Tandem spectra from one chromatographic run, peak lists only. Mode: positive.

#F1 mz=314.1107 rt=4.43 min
ProductMz,rel_int
97.028,27
119.035,6
136.062,100
137.047,3
137.064,7
143.016,3
148.059,3
164.057,14
178.072,5
179.034,2
232.083,2
250.095,3
278.075,2
296.082,6

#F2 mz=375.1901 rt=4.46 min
ProductMz,rel_int
121.076,56
130.038,63
139.094,51
152.077,51
156.081,53
163.055,72
167.081,51
168.072,100
168.094,51
182.049,53
183.089,82
208.016,63
230.107,81
231.050,51
243.041,70
331.183,70
333.173,67
369.231,58

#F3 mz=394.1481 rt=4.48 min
ProductMz,rel_int
84.040,40
100.076,54
103.053,61
144.045,54
147.079,85
158.057,39
175.037,84
176.071,48
202.053,100
246.097,52
247.073,79
248.054,91
249.064,51
265.084,77
331.103,40
351.078,60
376.114,49
377.109,45

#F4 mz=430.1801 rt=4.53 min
ProductMz,rel_int
108.082,18
116.067,13
136.062,100
137.068,12
137.083,14
165.083,12
176.096,14
222.103,12
247.067,13
249.083,21
254.998,13
266.165,12
330.666,13
332.107,12
335.151,17
340.023,14
348.073,12
419.083,12

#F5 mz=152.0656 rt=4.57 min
ProductMz,rel_int
80.025,8
92.907,6
98.050,3
107.031,10
107.038,10
109.053,9
110.034,57
128.045,20
128.065,4
129.052,4
134.049,5
135.030,100
136.034,18
147.121,5

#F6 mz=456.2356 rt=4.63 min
ProductMz,rel_int
118.084,50
124.074,24
152.060,24
153.108,30
175.013,21
194.115,22
201.096,31
206.986,24
210.107,27
216.092,24
236.055,22
257.093,22
276.146,100
286.061,23
290.193,22
383.927,25
396.963,22
438.185,39

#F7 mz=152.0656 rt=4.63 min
ProductMz,rel_int
89.956,7
95.073,22
110.033,84
125.029,28
135.032,100
136.032,33
149.102,16

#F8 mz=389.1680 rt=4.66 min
ProductMz,rel_int
84.080,47
103.055,38
143.031,42
143.072,39
144.076,72
149.022,78
150.027,58
159.127,40
169.068,66
169.076,56
197.071,49
216.101,44
233.059,52
260.100,85
326.118,47
371.129,100
372.085,49
389.163,73

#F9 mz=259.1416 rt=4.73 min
ProductMz,rel_int
84.045,100
84.053,23
127.053,25
133.953,23
135.948,26
141.065,23
145.040,23
150.096,26
158.999,26
159.971,60
173.002,24
176.992,96
178.007,24
186.994,25
203.092,54
232.972,24
242.104,36
257.164,30

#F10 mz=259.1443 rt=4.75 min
ProductMz,rel_int
84.044,100
84.082,47
100.075,44
112.107,20
113.060,29
118.943,32
130.048,80
130.086,28
150.089,27
159.968,64
176.987,87
183.123,21
192.003,20
194.993,34
196.102,99
217.989,27
242.096,27
259.145,28

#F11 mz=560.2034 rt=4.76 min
ProductMz,rel_int
124.039,14
156.011,100
158.009,13
164.018,24
182.025,52
222.019,18
248.033,18
268.026,12
269.061,34
269.077,15
302.079,38
356.091,25
429.104,17
431.122,98
432.140,12
542.154,23
542.186,19
543.146,19

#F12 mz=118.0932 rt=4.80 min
ProductMz,rel_int
103.052,31
105.039,100
112.995,44
113.955,42
116.062,59

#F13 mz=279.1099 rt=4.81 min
ProductMz,rel_int
84.045,26
135.947,23
136.954,31
149.023,100
153.951,22
154.962,22
158.972,41
158.975,32
176.985,84
176.996,39
179.002,41
180.979,23
194.995,58
197.010,23
201.045,24
202.998,37
205.021,23
219.057,45

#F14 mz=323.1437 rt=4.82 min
ProductMz,rel_int
84.047,59
85.058,57
122.059,54
130.049,65
130.065,52
155.059,52
155.078,59
184.085,100
194.072,54
207.112,50
242.991,94
243.046,54
252.927,50
254.954,59
272.036,61
274.070,50
280.080,87
281.068,74

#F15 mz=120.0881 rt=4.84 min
ProductMz,rel_int
91.053,25
91.062,5
93.069,11
94.069,4
102.047,7
103.054,100
104.058,19
113.962,3
118.068,4
118.081,5
118.088,6

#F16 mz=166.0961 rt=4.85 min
ProductMz,rel_int
91.054,9
93.070,3
103.054,37
104.058,4
107.050,3
118.065,2
120.081,100
121.084,14

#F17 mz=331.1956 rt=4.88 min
ProductMz,rel_int
103.054,17
107.049,5
120.081,100
120.108,4
121.084,10
131.049,2
149.062,3
166.087,71
166.108,5
167.092,6

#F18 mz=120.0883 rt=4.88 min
ProductMz,rel_int
91.055,27
92.056,2
93.070,11
102.048,4
103.054,100
104.057,14
105.046,2
118.063,3
118.086,3

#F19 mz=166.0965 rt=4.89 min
ProductMz,rel_int
91.055,7
93.070,5
103.055,33
104.058,3
107.049,3
120.081,100
121.085,16

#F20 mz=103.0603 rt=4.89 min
ProductMz,rel_int
77.036,24
82.036,24
86.014,27
95.048,100

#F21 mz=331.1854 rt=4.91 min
ProductMz,rel_int
103.054,13
107.049,2
120.081,100
121.083,9
149.063,3
166.087,76
167.091,12

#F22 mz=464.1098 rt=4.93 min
ProductMz,rel_int
97.029,2
136.061,11
148.064,2
162.079,19
162.094,3
188.055,7
192.053,14
206.066,3
234.063,7
252.073,100
252.104,7
252.117,4
253.078,10
254.074,2
254.089,2

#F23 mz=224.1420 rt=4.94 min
ProductMz,rel_int
79.055,18
91.054,42
91.119,9
93.069,41
93.080,21
103.052,20
119.055,21
120.053,12
120.080,45
120.093,11
121.064,23
163.038,46
163.102,13
165.053,100
165.107,8
166.057,27
166.070,22
166.084,29

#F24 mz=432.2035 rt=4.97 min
ProductMz,rel_int
118.090,46
136.061,100
145.051,33
148.060,25
165.014,25
166.081,34
198.051,24
223.074,26
226.033,25
231.255,27
268.101,80
268.106,84
284.189,23
286.071,28
308.105,26
342.172,27
383.117,30
430.150,52

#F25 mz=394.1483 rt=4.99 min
ProductMz,rel_int
118.065,43
119.049,32
130.048,76
130.065,34
147.074,32
148.080,32
174.053,28
176.073,51
186.055,35
202.045,53
233.142,32
247.075,35
248.059,62
249.068,45
265.082,100
348.119,30
376.109,32
376.129,29

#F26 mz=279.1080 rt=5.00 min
ProductMz,rel_int
120.081,16
121.029,10
132.065,10
135.945,34
136.954,23
148.993,10
149.022,62
149.044,10
153.957,51
158.972,20
176.984,100
179.002,26
195.001,17
196.002,14
197.010,12
205.017,17
219.053,38
236.033,19

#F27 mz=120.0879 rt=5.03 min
ProductMz,rel_int
77.038,10
80.873,5
91.049,22
93.049,12
93.061,12
102.032,4
103.055,100
103.067,23
103.139,4
104.061,16
105.080,10
109.045,5
115.983,12
116.926,10
118.059,6
118.086,45
118.102,25

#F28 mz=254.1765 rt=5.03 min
ProductMz,rel_int
88.019,5
91.060,8
96.047,5
121.113,5
125.071,11
136.113,5
142.094,5
167.111,7
167.122,11
180.045,5
191.081,8
193.087,6
194.088,5
195.113,100
195.133,14
196.113,7
220.019,5
237.129,12

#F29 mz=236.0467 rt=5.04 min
ProductMz,rel_int
91.053,14
108.045,17
108.092,19
113.060,14
117.059,26
118.083,16
120.080,14
125.000,28
131.053,14
148.078,31
157.111,14
174.075,16
176.986,42
179.072,24
190.997,14
192.065,100
193.061,16
193.088,17

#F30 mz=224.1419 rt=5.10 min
ProductMz,rel_int
91.055,100
93.071,77
103.055,44
119.049,14
121.066,70
162.055,18
163.042,37
165.057,86
165.085,34
167.027,13
167.037,29
180.055,19
180.067,63
181.100,15
182.087,16
187.085,15
209.041,25
222.115,17

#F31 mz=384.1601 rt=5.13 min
ProductMz,rel_int
78.037,16
103.949,14
121.076,100
122.079,21
130.051,15
131.030,14
133.051,14
159.003,16
187.091,19
217.106,13
231.996,13
232.102,38
242.152,14
250.120,51
251.124,22
302.100,17
330.029,13
350.195,16

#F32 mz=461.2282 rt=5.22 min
ProductMz,rel_int
162.081,47
170.091,11
187.109,14
187.126,33
188.128,34
202.108,11
213.133,74
227.153,14
228.161,15
252.078,30
272.163,16
317.151,46
318.142,11
322.841,12
331.141,15
333.126,15
416.184,15
417.214,100

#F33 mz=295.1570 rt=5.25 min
ProductMz,rel_int
94.029,5
120.095,5
124.084,5
135.030,10
136.065,8
137.095,6
149.020,8
149.049,16
153.041,6
166.073,100
167.056,13
187.086,5
209.000,5
215.067,5
218.982,5
227.086,5
231.034,6
249.062,10

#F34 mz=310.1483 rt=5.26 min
ProductMz,rel_int
94.065,25
116.047,100
120.081,29
131.072,23
135.041,34
158.105,25
162.054,80
162.069,43
163.060,48
170.062,41
178.091,28
192.141,23
216.062,49
225.116,27
237.111,38
259.862,34
264.123,53
292.115,30

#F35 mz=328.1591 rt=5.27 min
ProductMz,rel_int
91.053,19
103.052,10
120.080,13
121.083,7
130.067,12
132.081,37
160.113,7
166.088,37
178.088,22
244.100,8
246.106,9
264.120,50
286.160,14
292.119,75
292.142,12
293.119,15
310.129,100
311.138,15

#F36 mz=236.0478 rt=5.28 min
ProductMz,rel_int
79.062,23
89.043,19
90.948,19
106.989,30
116.969,23
118.937,21
120.072,21
131.070,20
133.064,19
146.059,32
149.053,21
150.092,23
175.017,21
176.983,100
177.053,40
204.030,21
210.099,26
216.070,23

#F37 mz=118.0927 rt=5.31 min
ProductMz,rel_int
93.070,82
101.944,55
108.035,100
111.988,60
113.965,45

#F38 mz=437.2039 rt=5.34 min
ProductMz,rel_int
106.068,18
110.069,18
138.055,100
142.019,15
168.064,90
170.047,16
186.075,25
203.067,17
204.088,18
218.095,15
222.108,19
286.048,18
291.093,15
312.135,16
347.131,16
369.155,23
400.019,15
419.167,55

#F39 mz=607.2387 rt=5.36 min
ProductMz,rel_int
152.058,48
184.093,79
202.101,67
231.061,23
257.095,34
258.107,28
272.120,94
284.112,23
290.130,100
291.143,32
300.117,44
302.128,41
302.140,45
318.124,31
362.117,56
442.140,36
460.143,37
545.194,32

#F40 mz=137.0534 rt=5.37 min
ProductMz,rel_int
77.040,30
94.043,49
105.036,11
109.995,23
110.033,100
114.042,31
114.094,9
118.067,29
120.075,37

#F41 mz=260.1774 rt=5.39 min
ProductMz,rel_int
84.978,26
117.973,22
132.103,24
135.946,58
136.955,23
141.099,26
141.961,63
153.959,33
158.973,36
159.969,94
163.978,26
170.071,32
176.983,100
194.997,56
223.063,23
242.149,28
254.080,23
256.156,24

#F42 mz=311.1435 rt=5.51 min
ProductMz,rel_int
84.044,21
91.054,55
95.049,27
105.073,20
119.042,18
119.050,47
123.045,57
136.075,70
147.043,14
156.077,17
165.055,100
181.024,13
182.084,81
182.115,16
214.112,18
249.095,15
281.168,13
294.098,39

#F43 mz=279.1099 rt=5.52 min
ProductMz,rel_int
114.986,14
118.943,36
121.075,33
135.947,19
148.989,14
149.022,50
153.946,11
153.956,19
173.047,11
176.984,100
177.000,15
177.980,17
203.001,18
219.058,25
236.037,11
238.050,22
250.115,18
250.127,15

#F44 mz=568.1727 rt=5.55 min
ProductMz,rel_int
130.058,13
142.032,20
170.025,22
177.034,50
177.070,13
185.033,16
215.049,20
231.043,38
235.019,25
235.031,14
243.042,25
306.073,28
421.085,61
475.094,14
550.116,94
550.131,100
551.127,31
552.119,16

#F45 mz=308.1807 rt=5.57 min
ProductMz,rel_int
84.044,98
86.058,51
102.092,51
115.053,51
132.076,56
133.064,49
133.078,49
134.072,60
137.014,56
145.080,57
163.097,100
171.062,51
171.090,54
176.934,49
185.073,52
223.111,59
246.094,54
273.117,71

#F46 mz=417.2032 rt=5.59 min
ProductMz,rel_int
84.078,55
112.050,63
171.090,57
184.096,54
185.071,72
185.117,61
211.103,84
245.087,67
246.022,55
266.117,100
273.086,72
288.137,55
306.109,64
343.655,54
376.687,52
378.115,52
387.116,55
399.159,82

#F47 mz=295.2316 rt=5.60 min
ProductMz,rel_int
84.082,74
106.065,61
120.078,44
149.106,97
183.094,33
191.121,74
201.039,34
209.095,50
215.033,33
231.059,41
233.083,50
235.195,76
236.175,49
238.155,53
249.774,38
253.205,100
259.089,33
278.180,57

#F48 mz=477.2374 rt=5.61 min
ProductMz,rel_int
86.059,3
142.064,6
144.080,5
157.075,8
186.059,4
186.083,5
202.099,7
203.081,3
227.115,5
241.096,8
272.118,4
288.133,17
314.118,7
399.167,7
417.177,100
417.215,4
417.242,3
418.174,30

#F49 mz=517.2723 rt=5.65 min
ProductMz,rel_int
104.048,3
121.076,31
122.077,3
130.049,4
186.102,4
187.085,5
232.108,20
232.134,2
233.091,5
233.114,4
250.119,100
251.122,11

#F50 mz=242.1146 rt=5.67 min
ProductMz,rel_int
112.037,65
115.035,30
116.968,90
120.075,35
125.065,31
145.084,36
157.002,30
159.972,75
166.086,54
177.054,34
180.067,100
180.104,36
198.074,30
200.046,30
224.090,59
225.109,31
230.025,29
242.112,37

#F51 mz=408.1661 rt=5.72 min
ProductMz,rel_int
84.045,83
118.087,74
120.044,50
130.051,83
132.079,50
174.086,46
200.087,83
201.092,100
202.051,49
217.099,99
235.103,52
244.063,80
261.080,98
263.072,68
345.105,87
346.136,67
363.144,52
364.131,72

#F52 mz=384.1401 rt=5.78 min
ProductMz,rel_int
136.062,11
136.072,2
148.061,6
162.078,26
163.080,3
188.057,16
192.051,11
193.055,2
206.068,5
234.060,4
252.072,100
253.074,13

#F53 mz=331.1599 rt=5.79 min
ProductMz,rel_int
130.052,23
130.067,100
132.079,28
147.078,21
152.026,20
156.066,29
158.080,24
159.090,79
170.058,33
183.094,25
183.117,28
185.068,80
186.081,80
186.107,35
186.928,28
246.086,20
269.108,22
313.142,21

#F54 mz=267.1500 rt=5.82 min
ProductMz,rel_int
84.044,13
91.055,5
93.069,5
103.053,8
121.065,100
122.067,10
130.050,17
130.064,3
138.092,17
221.128,11
250.107,31
251.113,5

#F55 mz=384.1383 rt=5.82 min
ProductMz,rel_int
136.061,7
148.063,7
162.077,28
188.057,16
192.051,17
206.067,2
234.063,4
252.073,100
253.076,11

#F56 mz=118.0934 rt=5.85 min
ProductMz,rel_int
107.021,100
110.951,50
113.975,57

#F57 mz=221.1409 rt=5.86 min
ProductMz,rel_int
118.072,22
120.042,20
136.955,20
145.043,22
147.119,26
152.104,20
161.007,24
161.057,89
163.044,33
163.078,100
165.058,42
166.086,21
177.071,27
177.980,20
185.094,20
198.072,22
211.118,20
214.935,30

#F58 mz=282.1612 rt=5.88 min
ProductMz,rel_int
105.055,11
106.062,19
109.064,26
114.972,10
120.047,13
121.075,100
136.077,21
137.075,13
137.083,19
162.035,12
187.089,13
221.093,9
232.107,70
233.097,10
250.115,10
251.118,9
266.049,8
280.098,15

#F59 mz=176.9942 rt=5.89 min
ProductMz,rel_int
91.065,23
102.046,27
103.054,41
113.039,17
114.979,21
117.062,21
118.066,40
119.074,21
122.039,21
130.065,100
133.065,18
141.056,21
148.988,26
149.012,22
153.958,21
157.067,22
158.057,23
170.918,18

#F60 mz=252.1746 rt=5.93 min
ProductMz,rel_int
91.057,26
105.071,22
107.086,32
117.057,9
125.004,14
130.051,14
132.084,14
136.084,9
140.036,12
149.060,19
149.096,15
149.139,10
166.083,16
175.080,26
175.122,22
193.085,100
194.090,25
207.112,18
